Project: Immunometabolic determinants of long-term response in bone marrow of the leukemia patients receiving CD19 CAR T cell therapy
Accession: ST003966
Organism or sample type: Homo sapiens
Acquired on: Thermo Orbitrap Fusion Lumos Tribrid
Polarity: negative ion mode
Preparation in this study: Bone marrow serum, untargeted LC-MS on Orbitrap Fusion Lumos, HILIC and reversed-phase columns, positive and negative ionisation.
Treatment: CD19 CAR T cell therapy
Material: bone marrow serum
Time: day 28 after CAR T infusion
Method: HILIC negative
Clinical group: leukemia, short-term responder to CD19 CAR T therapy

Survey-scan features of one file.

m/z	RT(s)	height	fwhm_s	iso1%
214.0333	489	1.2e5	9	16
505.1010	489	7.2e4	3	-
203.0285	490	7.9e5	7	5
341.0943	490	4.3e5	4	10
482.1350	490	1.6e5	3	-
178.0067	490	9.5e4	10	-
541.1723	490	7.5e4	3	-
317.0502	490	7.3e4	4	-
257.0868	490	4.0e5	3	10
400.1315	490	4.0e5	3	-
287.0103	490	3.3e5	4	-
369.9938	490	2.2e5	5	19
298.1144	490	2.2e5	6	10
351.9831	490	1.8e5	5	15
256.0859	490	1.3e5	5	-
196.0283	490	1.2e5	5	-
394.1355	490	1.1e5	3	-
398.1271	490	9.4e4	3	-
306.0597	490	7.9e4	6	-
198.0497	490	7.9e4	4	-
119.0542	491	7.0e5	5	14
267.1098	491	6.5e5	3	11
116.0466	491	8.0e4	3	-
266.0871	492	9.9e4	2	-
72.0090	492	7.1e4	5	-
268.0915	492	1.2e6	3	9
277.0918	492	3.5e5	3	-
334.0633	492	2.6e5	5	12
409.1321	492	1.9e5	4	18
418.1324	492	1.7e5	3	-
316.0526	492	1.0e5	6	-
326.0502	492	7.5e4	3	-
185.0099	492	6.8e4	3	-
209.0543	493	8.6e5	3	7
350.0948	493	2.4e5	4	-
291.0575	493	2.0e5	3	9
163.0248	493	1.8e5	10	-
359.0952	493	1.3e5	3	-
373.0607	493	1.1e5	4	-
432.0980	493	9.9e4	4	-
